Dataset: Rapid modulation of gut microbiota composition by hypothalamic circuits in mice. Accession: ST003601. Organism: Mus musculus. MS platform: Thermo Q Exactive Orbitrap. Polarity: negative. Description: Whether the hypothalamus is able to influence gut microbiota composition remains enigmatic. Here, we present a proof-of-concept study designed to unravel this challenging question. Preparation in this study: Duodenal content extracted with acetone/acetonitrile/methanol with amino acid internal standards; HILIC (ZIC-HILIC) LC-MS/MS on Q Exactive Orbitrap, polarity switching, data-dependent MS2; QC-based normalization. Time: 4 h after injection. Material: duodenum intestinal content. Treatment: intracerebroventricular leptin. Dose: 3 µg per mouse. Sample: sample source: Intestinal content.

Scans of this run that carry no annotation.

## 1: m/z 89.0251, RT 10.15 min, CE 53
89.0251 = 100
71.0140 = 3
67.6067 = 2
58.6550 = 2
50.3981 = 2
53.4734 = 2

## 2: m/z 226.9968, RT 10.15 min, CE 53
112.9895 = 100
71.0138 = 60
59.0138 = 60
99.0096 = 52
122.9592 = 49
76.0967 = 45
53.9359 = 41

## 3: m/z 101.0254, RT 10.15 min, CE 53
101.0256 = 100
91.9924 = 66
94.0518 = 52

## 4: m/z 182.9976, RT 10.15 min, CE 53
68.9959 = 100
112.9870 = 27
101.0255 = 3
80.9655 = 3

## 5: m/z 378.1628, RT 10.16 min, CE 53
61.9884 = 100
315.1699 = 11
88.0415 = 11
91.9903 = 10
189.9091 = 5
110.9085 = 5
140.8911 = 5
78.0904 = 5

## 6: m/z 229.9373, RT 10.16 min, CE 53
68.9958 = 100
97.9324 = 34
69.9992 = 26
112.9870 = 17
91.9938 = 14
91.9887 = 13
113.9904 = 12
61.9131 = 8
161.9019 = 8

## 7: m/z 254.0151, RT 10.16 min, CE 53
61.9882 = 100
91.9895 = 11
135.7714 = 8
117.5349 = 7
93.3273 = 7
54.6769 = 7
54.3295 = 7
179.7084 = 7
77.3049 = 6
87.1277 = 6
89.8855 = 6
59.8008 = 6
77.2699 = 6

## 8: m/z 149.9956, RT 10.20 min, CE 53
149.9958 = 100
80.5338 = 52
50.7118 = 42

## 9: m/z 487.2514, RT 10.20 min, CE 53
487.2516 = 100
129.1053 = 59
73.0413 = 39
186.1257 = 33
262.7364 = 27
116.0735 = 24
396.2407 = 23
241.2288 = 22
382.6965 = 21
95.9243 = 21

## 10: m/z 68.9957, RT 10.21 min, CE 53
62.5422 = 100
51.9161 = 93
63.7994 = 84

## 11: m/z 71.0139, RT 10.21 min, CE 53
71.0139 = 100
53.0033 = 7

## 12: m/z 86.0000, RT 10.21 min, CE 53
86.0003 = 100
75.1521 = 17
53.3545 = 17
70.2741 = 16
70.4778 = 15
56.3116 = 15

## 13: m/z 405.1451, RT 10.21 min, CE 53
91.9888 = 100
405.1414 = 99
91.9943 = 78
143.0480 = 66
128.0371 = 65
301.0319 = 59
74.0252 = 52
350.0083 = 51
157.0856 = 48

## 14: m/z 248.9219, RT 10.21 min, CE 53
99.9267 = 100
91.9934 = 33
205.2195 = 21
68.0444 = 20
61.9884 = 19
59.9278 = 19
81.8994 = 18

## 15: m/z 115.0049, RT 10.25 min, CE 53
71.0143 = 100
82.9664 = 55
72.8373 = 53
56.3606 = 50

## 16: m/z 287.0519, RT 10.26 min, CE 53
111.0216 = 100
91.9922 = 22
210.5347 = 17
60.1082 = 15
142.2893 = 14
125.6997 = 14
71.6026 = 13
110.6224 = 13
148.9549 = 12

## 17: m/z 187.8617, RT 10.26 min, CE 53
61.9882 = 100
99.9271 = 78
141.8694 = 58
91.9884 = 36
159.8799 = 32
91.9948 = 20
115.9220 = 18
87.1016 = 11
111.0116 = 11
154.8318 = 10

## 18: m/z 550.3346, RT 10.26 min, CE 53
91.9901 = 100
293.3662 = 58
89.1169 = 55
175.0560 = 48
101.0466 = 45
200.1163 = 44
59.0917 = 42

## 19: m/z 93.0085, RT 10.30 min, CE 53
57.1735 = 100
69.1793 = 82
65.0145 = 77
58.0149 = 75

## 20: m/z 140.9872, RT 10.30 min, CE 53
91.9923 = 100
76.9703 = 55
92.0767 = 49

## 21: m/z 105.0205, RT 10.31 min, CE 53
59.0137 = 100
105.0207 = 100
72.9933 = 45
91.9907 = 37
75.0091 = 31

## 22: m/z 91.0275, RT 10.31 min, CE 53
64.7410 = 100
52.9775 = 98
67.7511 = 90

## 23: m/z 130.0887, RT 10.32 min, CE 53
130.0889 = 100
61.9883 = 65
76.9041 = 43
74.9996 = 36

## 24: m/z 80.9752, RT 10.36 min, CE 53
72.2679 = 100

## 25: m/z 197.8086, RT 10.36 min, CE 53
162.8406 = 100
160.8435 = 33
197.8094 = 30
91.9938 = 16
91.9887 = 14
159.0011 = 14
104.8486 = 12
61.9884 = 10

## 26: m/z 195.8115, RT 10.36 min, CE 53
160.8433 = 100
91.9922 = 32
195.8127 = 24
66.1524 = 17
83.4220 = 15
51.8522 = 14
52.3244 = 14

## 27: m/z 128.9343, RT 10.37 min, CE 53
84.9437 = 100
110.0530 = 22
78.2379 = 21
100.1522 = 20
70.3300 = 20
53.0123 = 18
54.2529 = 17

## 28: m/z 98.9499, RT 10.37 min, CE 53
98.9501 = 100
82.9548 = 18
91.9889 = 7
91.9948 = 6
87.0893 = 3

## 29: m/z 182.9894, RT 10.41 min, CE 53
68.9959 = 100
112.9871 = 25

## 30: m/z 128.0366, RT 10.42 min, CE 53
128.0367 = 100
91.9919 = 12
90.1791 = 9
95.5306 = 9
96.5629 = 8
83.5594 = 8
63.4307 = 8
57.6201 = 8
55.1507 = 7
